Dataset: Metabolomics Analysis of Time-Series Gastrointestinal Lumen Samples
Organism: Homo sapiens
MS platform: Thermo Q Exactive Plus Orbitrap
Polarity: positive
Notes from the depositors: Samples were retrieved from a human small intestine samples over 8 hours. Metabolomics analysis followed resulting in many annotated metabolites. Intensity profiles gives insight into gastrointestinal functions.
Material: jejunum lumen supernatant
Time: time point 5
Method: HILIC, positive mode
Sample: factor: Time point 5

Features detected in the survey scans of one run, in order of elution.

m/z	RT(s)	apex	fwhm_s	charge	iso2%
122.0967	604	7.3e5	5	-	-
60.0447	605	6.7e5	12	-	-
309.1665	605	2.0e6	2	1	-
83.0606	605	5.5e5	14	-	-
389.2152	605	1.9e5	3	-	-
88.1123	605	6.5e5	8	-	-
689.2120	605	3.1e5	2	1	-
348.1887	605	2.9e5	2	-	-
684.2575	606	7.5e5	2	1	-
214.0304	606	5.8e5	5	-	-
111.0098	607	1.0e6	4	1	-
129.0204	607	7.6e5	5	-	-
82.0140	607	3.4e5	4	-	-
155.0305	607	2.3e5	4	-	-
114.0039	607	1.8e5	3	-	-
152.0364	607	1.2e6	4	1	8
169.0462	607	9.4e5	4	1	16
265.0163	607	5.0e5	4	1	36
242.0004	607	4.7e5	4	1	28
146.0303	607	3.9e5	4	-	-
94.0453	607	1.8e5	2	-	-
82.5373	608	4.0e5	5	-	-
214.0677	609	1.8e5	21	-	-
95.0494	609	6.8e5	15	-	-
111.0920	610	1.7e6	10	-	-
214.1481	610	7.0e5	14	1	-
689.2116	610	1.8e5	2	-	-
214.1451	611	6.0e5	5	-	-
110.0090	612	2.5e6	6	-	-
88.1123	612	6.4e5	2	-	-
102.1280	613	1.5e6	4	-	-
118.0654	614	1.9e6	4	-	-
198.1774	614	1.9e5	3	-	-
122.0967	615	7.3e5	15	-	-
152.0362	615	2.2e5	7	-	-
128.0196	615	1.4e6	8	-	-
110.0091	616	1.1e6	3	-	-
214.1444	617	4.3e5	7	-	-
88.1123	618	6.9e5	5	-	-
84.9599	618	5.2e5	11	-	-
388.1096	618	3.9e5	3	1	-
214.1505	618	5.1e5	4	-	-
105.0450	618	2.5e5	41	-	-
95.0494	620	6.1e5	2	-	-
61.0400	620	3.3e5	26	-	-
118.0654	620	2.1e6	5	-	-
102.1280	621	1.7e6	8	-	-
110.0090	622	7.3e5	5	-	-
83.0606	622	5.1e5	9	-	-
846.3114	622	2.3e5	2	1	-
167.0133	622	2.5e5	10	-	-
84.9599	623	8.0e5	5	-	-
61.0400	623	2.9e5	2	-	-
139.1234	623	1.3e6	24	-	-
115.1233	623	7.1e5	4	1	-
88.1123	623	6.7e5	3	-	-
77.0387	624	1.9e6	28	-	-
84.9599	624	1.4e6	1	-	-
60.0447	625	6.8e5	2	-	-
116.1073	625	7.7e5	35	1	-
110.0090	625	4.5e5	7	-	-
122.0967	625	7.0e5	3	-	-
142.0042	626	2.3e5	24	-	-
102.1280	627	1.6e6	10	-	-
214.0300	627	5.3e5	8	-	-
126.9900	627	2.1e5	10	-	-
167.0133	628	2.2e6	17	-	-
115.1233	628	7.3e5	13	-	-
255.9452	628	3.4e5	17	-	-
214.9178	628	4.4e5	13	-	-
232.9291	628	2.8e5	13	-	-
273.9555	628	2.1e5	9	-	-
143.9972	629	1.2e6	18	1	-
122.0967	629	7.2e5	4	-	-
185.0241	629	2.8e5	17	-	-
282.9061	629	1.8e5	13	-	-
60.0447	630	7.7e5	3	-	-
83.0605	630	4.9e5	1	-	-
88.1123	630	6.6e5	12	-	-
102.9705	631	1.9e5	15	-	-
118.0656	631	1.9e6	3	-	-
111.0920	631	1.5e6	18	-	-
214.1443	632	4.2e5	3	-	-
122.0967	633	7.7e5	7	1	-
74.0989	633	2.3e5	5	-	-
60.0448	634	7.6e5	3	-	-
83.0606	635	4.7e5	3	-	-
77.0387	636	1.8e6	3	1	-
214.0999	636	1.3e6	52	-	-
83.0606	637	4.9e5	36	-	-
118.0654	639	2.2e6	7	-	-
60.0447	639	8.4e5	8	-	-
61.0400	639	3.9e5	17	-	-
102.1280	640	1.6e6	12	-	-
214.0329	640	7.5e5	18	-	-
115.1233	640	6.3e5	41	-	-
214.1129	640	2.3e5	6	-	-
142.0042	640	1.8e5	4	-	-
88.1123	641	6.4e5	5	-	-
100.1123	641	4.1e5	69	1	-
214.1501	641	5.4e5	5	-	-
95.0494	642	7.6e5	25	-	-
118.0656	643	1.5e6	2	-	-
77.0387	643	2.1e6	12	-	-
122.0967	644	7.1e5	51	-	-
214.0711	644	3.6e5	14	-	-
271.9173	645	1.8e5	39	-	-
88.0760	647	2.5e6	2	-	-
214.0295	647	5.0e5	4	-	-
60.0447	649	6.9e5	3	-	-
125.9866	649	2.3e6	2	-	-
88.1123	649	6.3e5	3	-	-
77.0387	650	2.0e6	5	-	-
214.1505	650	5.4e5	9	-	-
111.0920	650	1.3e6	3	-	-
214.0359	651	5.2e5	10	-	-
192.1390	651	2.0e5	4	-	-
214.1469	651	7.2e5	17	-	-
102.1280	652	1.6e6	10	-	-
111.0920	652	1.3e6	3	-	-
139.1234	652	1.0e6	8	-	-
88.1123	652	6.3e5	2	1	-
60.0447	652	7.8e5	2	1	-
60.0448	654	9.2e5	2	1	-
142.0042	657	2.2e5	19	-	-
141.9590	657	1.6e6	36	-	-
88.1123	657	6.5e5	7	-	-
111.0920	658	1.2e6	7	-	-
139.1233	658	9.0e5	2	-	-
77.0387	658	2.0e6	6	-	-
116.1073	658	6.3e5	31	-	-
95.0494	659	7.6e5	15	-	-
118.0867	659	2.0e6	4	-	-
60.0447	659	8.3e5	6	1	-
214.0806	660	1.5e6	41	-	-
84.9599	660	2.4e6	7	-	-
102.1280	660	1.5e6	9	-	-
214.0331	660	7.5e5	18	-	-
88.0760	662	2.3e6	3	-	-
60.0447	662	9.5e5	3	-	-
75.1000	663	9.8e5	6	-	-
111.0920	664	1.2e6	3	-	-
214.0298	664	5.7e5	4	-	-
61.0400	664	4.4e5	26	-	-
77.0387	665	2.2e6	4	-	-
88.1123	666	7.0e5	3	-	-
142.0042	666	2.1e5	4	-	-
125.9866	666	1.8e6	2	-	-
139.1234	666	9.8e5	8	-	-
214.1093	666	3.3e5	24	-	-
111.0920	666	1.3e6	5	-	-
214.1482	666	7.3e5	29	1	-
101.0793	666	4.9e5	53	-	-
60.0447	667	8.6e5	2	-	-
95.0494	668	8.6e5	6	-	-
114.0917	668	5.1e5	17	-	-
102.1280	669	1.6e6	6	-	-
139.1234	669	9.2e5	4	-	-
214.1448	669	5.8e5	6	-	-
102.1280	670	1.6e6	4	-	-
88.1123	670	6.9e5	2	-	-
142.0041	670	1.9e5	3	-	-
77.0387	671	2.1e6	6	-	-
214.1160	671	1.9e5	8	-	-
139.1234	671	9.3e5	10	-	-
214.0308	672	6.7e5	5	-	-
214.1510	672	4.1e5	7	-	-
61.0400	673	5.0e5	15	-	-
88.1123	674	6.5e5	8	1	-
142.0041	674	2.4e5	3	-	-
60.0448	674	7.3e5	3	1	-
214.0745	674	6.5e5	73	-	-
160.0232	674	4.3e5	277	-	-
214.1023	675	1.3e6	135	1	-
77.0387	675	1.9e6	3	1	-
214.0341	675	7.6e5	11	-	-
102.1280	675	1.6e6	4	-	-
111.0920	675	1.2e6	9	-	-
198.1774	676	1.9e5	9	-	-
118.0654	677	1.9e6	11	-	-
84.9599	677	1.8e6	6	-	-
111.0920	677	1.2e6	2	-	-
60.0448	677	7.8e5	2	-	-
74.0849	677	1.8e5	13	-	-
102.1280	677	1.5e6	2	-	-
135.1019	679	6.1e5	150	-	-
84.9599	681	1.7e6	11	-	-
102.1280	681	1.6e6	10	-	-
214.9574	681	2.1e5	4	-	-
213.2277	681	2.0e5	3	-	-
77.0387	682	2.0e6	9	1	-
60.0447	682	8.5e5	3	-	-
88.1123	682	7.3e5	5	-	-
111.0920	683	1.2e6	4	-	-
115.1233	683	5.5e5	45	-	-
105.0450	683	2.7e5	102	-	-
163.1333	683	1.2e6	144	-	-
88.0760	684	2.3e6	2	-	-
60.0447	684	8.2e5	5	-	-
118.0654	686	2.1e6	5	-	-
